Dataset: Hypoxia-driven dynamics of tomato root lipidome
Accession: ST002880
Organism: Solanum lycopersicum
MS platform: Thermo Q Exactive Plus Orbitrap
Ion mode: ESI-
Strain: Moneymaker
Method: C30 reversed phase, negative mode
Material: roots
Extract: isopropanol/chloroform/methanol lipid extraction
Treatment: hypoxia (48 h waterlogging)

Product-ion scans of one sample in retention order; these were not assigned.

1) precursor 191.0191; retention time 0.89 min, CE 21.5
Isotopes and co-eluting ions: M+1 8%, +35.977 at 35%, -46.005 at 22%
```text
57.0331 = 17%,
85.0280 = 17%,
99.0073 = 11%,
129.0181 = 100%,
191.0191 = 8%
```

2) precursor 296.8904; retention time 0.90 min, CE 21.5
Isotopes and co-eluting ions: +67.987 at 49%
```text
92.9266 = 100%,
94.9236 = 12%,
102.9554 = 50%,
134.0460 = 11%,
160.9144 = 9%,
170.9434 = 3%,
228.9025 = 9%
```

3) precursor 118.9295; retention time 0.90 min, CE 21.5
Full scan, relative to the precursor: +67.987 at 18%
```text
61.9868 = 100%,
98.9131 = 10%,
100.9250 = 11%,
101.9228 = 11%,
118.9327 = 13%
```

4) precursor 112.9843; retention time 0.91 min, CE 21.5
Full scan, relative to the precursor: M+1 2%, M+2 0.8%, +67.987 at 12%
```text
50.3824 = 3%,
50.7520 = 4%,
54.5636 = 4%,
68.7529 = 4%,
68.9943 = 100%,
70.8607 = 9%,
70.8649 = 11%,
76.4574 = 4%,
84.9891 = 10%,
112.9840 = 17%
```

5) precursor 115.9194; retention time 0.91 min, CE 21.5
```text
99.9243 = 11%,
115.9194 = 100%
```

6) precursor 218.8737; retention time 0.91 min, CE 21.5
```text
57.0331 = 14%,
71.0125 = 4%,
73.0280 = 4%,
83.0124 = 4%,
85.0281 = 14%,
92.9266 = 100%,
99.0073 = 49%,
102.9555 = 7%,
111.0074 = 20%,
112.9868 = 5%,
129.0181 = 72%,
150.8861 = 5%,
173.0084 = 17%
```

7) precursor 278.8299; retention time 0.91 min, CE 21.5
```text
57.0331 = 12%,
83.0123 = 3%,
85.0280 = 17%,
92.9265 = 13%,
94.9236 = 15%,
99.0074 = 41%,
111.0075 = 16%,
129.0181 = 100%,
152.8828 = 5%,
173.0082 = 26%,
185.0448 = 5%,
210.8418 = 7%,
219.0143 = 8%
```

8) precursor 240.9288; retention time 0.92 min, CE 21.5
```text
57.0331 = 4%,
75.0072 = 3%,
85.0283 = 5%,
99.0074 = 9%,
104.9525 = 43%,
111.0074 = 4%,
112.9843 = 4%,
129.0181 = 100%,
142.9973 = 5%,
173.0083 = 22%,
191.0190 = 59%,
205.0350 = 32%,
208.9853 = 8%
```

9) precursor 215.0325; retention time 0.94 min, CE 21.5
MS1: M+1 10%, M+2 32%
```text
59.0123 = 10%,
71.0123 = 11%,
83.0124 = 9%,
89.0230 = 22%,
94.9236 = 93%,
96.9206 = 100%,
99.0073 = 13%,
111.0075 = 12%,
153.0909 = 19%,
161.0078 = 8%,
171.1017 = 16%,
179.0554 = 22%,
197.0807 = 15%,
215.0324 = 53%
```

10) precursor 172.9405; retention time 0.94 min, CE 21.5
```text
57.0331 = 39%,
71.0123 = 78%,
72.9916 = 14%,
73.0280 = 30%,
83.0124 = 18%,
85.0280 = 10%,
99.0073 = 100%,
104.9525 = 94%,
111.0074 = 29%,
111.0801 = 9%,
112.9867 = 46%,
115.0024 = 12%,
129.8780 = 10%,
142.9975 = 61%
```

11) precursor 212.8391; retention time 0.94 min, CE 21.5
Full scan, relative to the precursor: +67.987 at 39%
```text
92.9266 = 25%,
94.9236 = 100%,
96.9207 = 27%,
169.1225 = 3%,
171.0654 = 14%,
197.9912 = 9%
```

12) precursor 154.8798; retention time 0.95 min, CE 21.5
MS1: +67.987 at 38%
```text
94.9236 = 100%,
96.9207 = 51%
```

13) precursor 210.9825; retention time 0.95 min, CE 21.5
```text
92.9266 = 97%,
94.9236 = 100%,
142.9974 = 6%,
152.8826 = 4%,
167.1068 = 5%,
173.0082 = 5%,
210.9825 = 13%
```

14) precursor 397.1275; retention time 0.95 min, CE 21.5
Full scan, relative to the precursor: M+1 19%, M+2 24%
```text
92.9266 = 6%,
102.9554 = 6%,
155.1068 = 8%,
197.0224 = 4%,
197.0812 = 3%,
199.0970 = 100%,
397.1287 = 6%
```

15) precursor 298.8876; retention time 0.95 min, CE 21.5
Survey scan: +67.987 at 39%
```text
92.9266 = 17%,
94.9237 = 100%,
96.9205 = 4%,
102.9554 = 28%,
104.9525 = 26%,
162.9115 = 9%,
230.8996 = 8%
```

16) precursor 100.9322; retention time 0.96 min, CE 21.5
```text
57.0331 = 1%,
100.9322 = 100%
```

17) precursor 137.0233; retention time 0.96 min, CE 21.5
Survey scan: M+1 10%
```text
93.0332 = 4%,
93.0443 = 2%,
108.0203 = 1%,
137.0233 = 100%
```

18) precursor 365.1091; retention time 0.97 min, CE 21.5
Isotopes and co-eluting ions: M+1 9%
```text
57.0331 = 27%,
59.0487 = 26%,
92.9266 = 54%,
94.9235 = 7%,
102.9554 = 37%,
103.0387 = 78%,
112.9843 = 7%,
131.0337 = 100%,
131.0702 = 12%,
160.9141 = 7%,
212.8387 = 10%,
228.9024 = 36%,
277.1226 = 15%,
329.1242 = 9%
```

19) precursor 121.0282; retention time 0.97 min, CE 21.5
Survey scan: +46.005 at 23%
```text
121.0282 = 100%,
121.0714 = 1%
```

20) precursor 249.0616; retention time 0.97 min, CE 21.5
```text
112.9843 = 100%,
117.0544 = 4%,
161.0446 = 6%,
180.9723 = 3%
```

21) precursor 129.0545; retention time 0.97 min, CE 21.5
```text
50.9784 = 8%,
57.0332 = 83%,
67.0175 = 100%,
68.9966 = 13%,
70.9596 = 49%,
72.9915 = 10%,
82.9201 = 8%,
85.0280 = 35%,
129.0540 = 28%
```

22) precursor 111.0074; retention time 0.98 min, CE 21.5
```text
55.0174 = 13%,
83.0123 = 100%,
111.0074 = 44%
```

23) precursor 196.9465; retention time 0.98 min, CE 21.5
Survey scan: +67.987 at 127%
```text
112.9843 = 100%,
125.0957 = 4%,
129.0545 = 8%,
153.0911 = 35%,
165.0185 = 12%
```

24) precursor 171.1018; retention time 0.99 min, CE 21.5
```text
83.0124 = 7%,
94.9237 = 3%,
102.9554 = 68%,
127.0752 = 30%,
127.1115 = 4%,
171.1017 = 100%
```

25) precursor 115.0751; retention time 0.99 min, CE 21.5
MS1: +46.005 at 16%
```text
58.0045 = 3%,
59.0122 = 4%,
68.9942 = 5%,
71.0123 = 3%,
71.0486 = 8%,
87.0075 = 1%,
97.9300 = 1%,
99.0437 = 20%,
99.9243 = 28%,
101.0595 = 3%,
105.0791 = 1%,
115.0751 = 100%
```

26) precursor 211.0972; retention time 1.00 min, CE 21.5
```text
92.9266 = 9%,
94.9236 = 10%,
142.9976 = 4%,
167.1068 = 100%,
211.0972 = 43%
```

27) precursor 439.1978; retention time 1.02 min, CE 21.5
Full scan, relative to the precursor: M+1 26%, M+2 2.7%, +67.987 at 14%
```text
115.0023 = 6%,
175.0239 = 100%,
205.1592 = 6%,
241.0869 = 10%,
241.1441 = 5%,
333.1710 = 22%
```

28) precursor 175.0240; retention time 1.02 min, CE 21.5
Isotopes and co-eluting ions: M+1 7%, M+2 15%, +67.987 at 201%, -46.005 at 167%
```text
59.0124 = 12%,
71.0123 = 26%,
72.9916 = 4%,
87.0073 = 16%,
115.0023 = 100%,
146.9601 = 19%,
175.0240 = 80%
```

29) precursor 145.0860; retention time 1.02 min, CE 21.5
```text
59.0124 = 7%,
70.9746 = 4%,
71.0123 = 4%,
83.0487 = 7%,
99.0801 = 63%,
99.9242 = 3%,
100.9323 = 19%,
101.0594 = 32%,
115.0027 = 3%,
115.0753 = 3%,
115.9194 = 53%,
116.9196 = 7%,
116.9274 = 2%,
145.0859 = 100%
```

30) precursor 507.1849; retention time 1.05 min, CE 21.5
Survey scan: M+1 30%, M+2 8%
```text
68.9943 = 8%,
112.9842 = 100%
```

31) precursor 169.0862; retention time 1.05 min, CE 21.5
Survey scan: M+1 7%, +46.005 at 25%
```text
125.0959 = 100%,
169.0861 = 35%
```

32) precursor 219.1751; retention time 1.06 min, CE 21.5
```text
57.0331 = 15%,
71.0124 = 4%,
72.9915 = 3%,
73.0279 = 4%,
83.0124 = 4%,
85.0280 = 15%,
99.0073 = 42%,
101.0229 = 2%,
111.0075 = 19%,
129.0181 = 71%,
130.0214 = 3%,
173.0083 = 14%,
219.1750 = 100%
```

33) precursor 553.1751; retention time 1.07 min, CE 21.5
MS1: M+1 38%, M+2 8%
```text
100.9322 = 12%,
115.9194 = 29%,
158.9745 = 100%,
175.0240 = 4%
```

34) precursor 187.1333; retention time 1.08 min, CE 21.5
```text
59.0123 = 4%,
73.0279 = 2%,
87.0437 = 3%,
101.0594 = 3%,
115.0753 = 3%,
125.0959 = 41%,
126.0993 = 2%,
129.0544 = 3%,
129.0907 = 4%,
141.1273 = 2%,
143.1066 = 11%,
169.0862 = 6%,
169.1226 = 5%,
187.1331 = 100%
```

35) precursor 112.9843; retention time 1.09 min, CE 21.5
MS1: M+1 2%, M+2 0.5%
```text
68.9943 = 100%,
112.9843 = 10%
```

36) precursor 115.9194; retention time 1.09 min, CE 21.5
```text
99.9243 = 12%,
115.9194 = 100%
```

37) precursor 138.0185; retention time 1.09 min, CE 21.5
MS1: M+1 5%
```text
108.0203 = 11%,
111.0070 = 1%,
138.0184 = 100%
```

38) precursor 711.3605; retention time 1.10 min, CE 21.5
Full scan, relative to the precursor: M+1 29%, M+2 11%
```text
115.0751 = 100%,
159.0653 = 30%,
315.1273 = 4%,
316.1300 = 4%,
317.1268 = 6%
```

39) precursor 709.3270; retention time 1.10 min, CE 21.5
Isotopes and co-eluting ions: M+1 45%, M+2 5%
```text
315.1274 = 100%
```

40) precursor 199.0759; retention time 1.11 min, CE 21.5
```text
70.0262 = 4%,
93.0331 = 37%,
96.9248 = 2%,
101.0593 = 4%,
110.9417 = 4%,
142.0629 = 1%,
155.1067 = 22%,
199.0762 = 100%
```

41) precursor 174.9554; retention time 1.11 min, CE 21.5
```text
59.0124 = 11%,
71.0124 = 23%,
87.0073 = 14%,
115.0023 = 100%,
146.9602 = 9%
```

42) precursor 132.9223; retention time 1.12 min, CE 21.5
```text
100.9322 = 6%,
115.9194 = 100%,
116.9195 = 4%,
132.9222 = 19%
```

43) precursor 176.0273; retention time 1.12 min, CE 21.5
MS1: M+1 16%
```text
59.0124 = 8%,
60.0157 = 3%,
71.0123 = 13%,
72.0158 = 12%,
87.0072 = 7%,
88.0106 = 8%,
115.0023 = 41%,
116.0057 = 79%,
117.0065 = 4%,
146.9602 = 3%,
147.9634 = 3%,
162.0308 = 2%,
176.0273 = 100%
```

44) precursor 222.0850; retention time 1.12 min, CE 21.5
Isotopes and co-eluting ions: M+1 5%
```text
69.0332 = 12%,
70.0363 = 7%,
71.0488 = 30%,
72.0520 = 14%,
121.0279 = 13%,
122.0315 = 18%,
134.0360 = 8%,
135.0392 = 15%,
148.0111 = 7%,
150.0995 = 13%,
166.0625 = 19%,
178.0948 = 26%,
195.1383 = 38%,
222.0853 = 100%
```

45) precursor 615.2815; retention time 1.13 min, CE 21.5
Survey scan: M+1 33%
```text
115.0025 = 6%,
158.9743 = 5%,
175.0239 = 100%,
221.0817 = 34%,
333.1719 = 16%
```

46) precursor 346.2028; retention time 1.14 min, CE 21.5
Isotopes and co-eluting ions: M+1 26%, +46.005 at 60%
```text
128.0340 = 100%
```

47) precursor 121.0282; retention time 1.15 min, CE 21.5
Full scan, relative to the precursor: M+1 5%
```text
94.0282 = 1%,
121.0282 = 100%
```

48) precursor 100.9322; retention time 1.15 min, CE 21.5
```text
57.0330 = 1%,
100.9322 = 100%
```

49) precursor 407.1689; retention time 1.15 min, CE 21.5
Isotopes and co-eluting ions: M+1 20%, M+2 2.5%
```text
68.9942 = 8%,
112.9842 = 100%
```

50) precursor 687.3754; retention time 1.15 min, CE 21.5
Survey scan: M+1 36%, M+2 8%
```text
175.0239 = 30%,
221.1542 = 16%,
236.1051 = 29%,
293.1760 = 100%
```

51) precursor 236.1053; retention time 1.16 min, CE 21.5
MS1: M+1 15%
```text
192.1156 = 2%,
218.0948 = 1%,
236.1052 = 100%
```

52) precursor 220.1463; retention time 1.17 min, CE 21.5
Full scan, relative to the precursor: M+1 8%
```text
69.0331 = 1%,
71.0487 = 2%,
121.0282 = 2%,
134.0361 = 1%,
149.0961 = 1%,
177.0912 = 2%,
220.1465 = 100%
```

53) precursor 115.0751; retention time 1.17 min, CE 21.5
```text
68.9943 = 11%,
68.9975 = 5%,
69.0016 = 40%,
71.0488 = 3%,
87.0073 = 5%,
97.9300 = 6%,
99.0438 = 10%,
99.9243 = 100%,
115.0751 = 42%
```

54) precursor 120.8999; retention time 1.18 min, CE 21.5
```text
70.2668 = 100%,
120.9002 = 99%
```

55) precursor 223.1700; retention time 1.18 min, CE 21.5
```text
69.0324 = 13%,
166.0625 = 32%,
195.1384 = 67%,
223.1670 = 100%
```

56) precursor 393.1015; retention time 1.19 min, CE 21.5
```text
115.0023 = 7%,
116.9271 = 4%,
157.0132 = 4%,
171.9460 = 11%,
175.0239 = 100%,
205.1588 = 4%,
313.1812 = 3%,
320.0725 = 4%,
331.1920 = 3%,
333.1710 = 11%,
393.1014 = 87%
```

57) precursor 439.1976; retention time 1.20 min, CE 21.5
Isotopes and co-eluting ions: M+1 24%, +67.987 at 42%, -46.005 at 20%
```text
112.9843 = 5%,
115.0025 = 5%,
175.0239 = 100%,
205.1591 = 5%,
333.1713 = 20%,
393.1922 = 8%,
394.1049 = 5%
```

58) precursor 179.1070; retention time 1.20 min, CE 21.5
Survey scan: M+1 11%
```text
179.0285 = 1%,
179.0738 = 1%,
179.0807 = 1%,
179.1069 = 100%,
179.1400 = 1%
```

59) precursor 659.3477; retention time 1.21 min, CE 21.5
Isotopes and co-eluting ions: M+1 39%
```text
265.1480 = 100%
```

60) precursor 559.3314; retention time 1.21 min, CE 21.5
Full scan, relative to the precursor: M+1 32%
```text
265.1480 = 100%
```

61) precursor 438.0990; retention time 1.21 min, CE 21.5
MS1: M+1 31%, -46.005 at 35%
```text
70.0527 = 21%,
99.9243 = 28%,
100.9322 = 23%,
115.9194 = 50%,
116.9272 = 19%,
144.9223 = 80%,
171.9456 = 12%,
174.0397 = 7%,
219.1135 = 8%,
220.1162 = 4%,
320.0732 = 8%,
358.0890 = 18%,
393.0491 = 5%,
393.1014 = 100%
```

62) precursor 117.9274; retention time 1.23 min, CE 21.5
```text
99.9244 = 40%,
100.9244 = 9%,
101.9228 = 3%,
117.9273 = 100%
```

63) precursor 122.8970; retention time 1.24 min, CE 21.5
```text
69.1128 = 15%,
69.1169 = 100%,
95.0124 = 10%,
97.2662 = 10%,
122.8960 = 5%
```

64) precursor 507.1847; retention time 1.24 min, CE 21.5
```text
68.9943 = 7%,
112.9843 = 100%
```

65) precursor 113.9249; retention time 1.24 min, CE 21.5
```text
50.0223 = 1%,
68.9943 = 39%,
69.9976 = 36%,
97.9300 = 9%,
113.9249 = 100%
```

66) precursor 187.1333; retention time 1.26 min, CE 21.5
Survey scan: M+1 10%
```text
59.0124 = 6%,
101.0597 = 1%,
113.9251 = 1%,
115.0752 = 1%,
115.9194 = 1%,
125.0959 = 21%,
126.0991 = 1%,
141.1274 = 16%,
142.8972 = 2%,
143.1062 = 2%,
158.8924 = 1%,
159.8923 = 1%,
169.0861 = 1%,
187.1332 = 100%
```

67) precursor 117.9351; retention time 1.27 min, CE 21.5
```text
99.9244 = 100%,
100.9245 = 25%,
101.9228 = 10%
```

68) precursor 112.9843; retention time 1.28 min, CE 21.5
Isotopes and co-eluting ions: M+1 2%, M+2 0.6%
```text
68.9943 = 100%,
112.9842 = 10%
```

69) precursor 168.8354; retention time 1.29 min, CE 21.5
```text
69.9459 = 10%,
69.9501 = 3%,
125.0596 = 3%,
125.0959 = 100%,
134.8934 = 7%,
168.8353 = 87%
```

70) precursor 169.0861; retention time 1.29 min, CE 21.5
```text
125.0959 = 100%,
134.8643 = 4%,
134.8934 = 16%,
169.0861 = 30%
```

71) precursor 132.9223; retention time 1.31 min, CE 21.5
```text
100.9322 = 7%,
115.9194 = 100%,
116.9194 = 4%,
132.9222 = 21%
```

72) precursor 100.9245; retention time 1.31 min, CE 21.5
```text
57.0329 = 1%,
70.9013 = 5%,
100.9246 = 100%
```

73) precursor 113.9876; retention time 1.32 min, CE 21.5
```text
53.0192 = 4%,
68.9942 = 100%,
69.9976 = 90%,
97.9299 = 31%,
113.9876 = 20%
```

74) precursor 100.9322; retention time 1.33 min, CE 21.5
```text
99.9244 = 39%,
100.9030 = 1%,
100.9246 = 39%,
100.9322 = 100%,
100.9674 = 1%,
101.0234 = 1%
```

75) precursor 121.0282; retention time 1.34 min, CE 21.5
```text
69.0397 = 11%,
69.0439 = 6%,
93.0997 = 1%,
121.0282 = 100%
```

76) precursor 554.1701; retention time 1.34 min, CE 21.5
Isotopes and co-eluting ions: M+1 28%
```text
100.9322 = 11%,
115.9194 = 28%,
158.9745 = 100%
```

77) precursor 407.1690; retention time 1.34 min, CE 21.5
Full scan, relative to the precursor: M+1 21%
```text
68.9942 = 7%,
112.9842 = 100%
```

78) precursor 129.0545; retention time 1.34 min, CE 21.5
```text
57.0330 = 100%,
67.0174 = 62%,
85.0280 = 83%,
99.9243 = 80%,
101.0228 = 52%,
109.1005 = 31%,
129.0544 = 98%
```

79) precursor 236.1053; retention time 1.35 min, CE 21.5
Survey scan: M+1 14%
```text
103.9188 = 1%,
145.9296 = 1%,
176.0247 = 1%,
178.0403 = 2%,
192.1154 = 2%,
218.0959 = 1%,
236.1053 = 100%
```

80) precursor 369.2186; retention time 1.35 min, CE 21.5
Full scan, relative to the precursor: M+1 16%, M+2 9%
```text
67.0830 = 7%,
112.9843 = 100%,
162.8941 = 8%,
295.1831 = 11%,
338.7580 = 8%,
369.2205 = 15%
```

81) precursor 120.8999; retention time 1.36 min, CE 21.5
```text
69.6048 = 100%,
69.6089 = 25%,
97.2670 = 12%
```

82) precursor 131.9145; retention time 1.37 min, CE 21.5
```text
99.9243 = 8%,
100.9322 = 7%,
115.9194 = 100%
```

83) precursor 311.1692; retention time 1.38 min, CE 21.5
```text
139.1118 = 10%,
171.1017 = 46%,
185.1179 = 3%,
191.0640 = 1%,
201.1126 = 10%,
275.2016 = 5%,
293.2126 = 28%,
311.1688 = 100%
```

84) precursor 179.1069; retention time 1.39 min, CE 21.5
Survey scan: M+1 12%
```text
69.9597 = 1%,
179.1069 = 100%
```

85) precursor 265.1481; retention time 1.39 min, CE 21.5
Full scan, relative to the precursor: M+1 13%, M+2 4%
```text
96.9584 = 1%,
265.1479 = 100%
```

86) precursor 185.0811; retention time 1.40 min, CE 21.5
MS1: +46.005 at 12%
```text
57.0331 = 5%,
69.0610 = 67%,
99.0077 = 4%,
103.0388 = 6%,
123.0799 = 5%,
125.0959 = 9%,
140.8989 = 6%,
141.0910 = 63%,
141.1265 = 3%,
141.9035 = 6%,
153.0549 = 3%,
156.8940 = 15%,
157.0495 = 6%,
185.0811 = 100%
```

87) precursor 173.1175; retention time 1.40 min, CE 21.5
```text
57.0330 = 16%,
59.0123 = 26%,
71.0123 = 44%,
73.0279 = 18%,
83.0123 = 15%,
99.0073 = 55%,
99.9244 = 34%,
111.0075 = 15%,
111.0802 = 68%,
115.9195 = 27%,
116.9273 = 51%,
127.1113 = 11%,
129.8779 = 17%,
173.1174 = 100%
```

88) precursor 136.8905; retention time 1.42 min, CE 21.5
```text
53.9221 = 1%,
93.0331 = 6%,
127.9918 = 1%,
136.8906 = 100%
```

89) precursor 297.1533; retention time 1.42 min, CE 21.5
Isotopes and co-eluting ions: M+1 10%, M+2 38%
```text
57.9127 = 1%,
70.9197 = 6%,
70.9240 = 3%,
189.1808 = 1%,
235.1694 = 4%,
297.1524 = 100%
```

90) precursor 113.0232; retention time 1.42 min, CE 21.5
```text
68.9943 = 100%
```

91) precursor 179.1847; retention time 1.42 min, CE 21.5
```text
179.0293 = 1%,
179.0739 = 1%,
179.0807 = 1%,
179.1069 = 100%,
179.1329 = 1%,
179.1395 = 1%
```
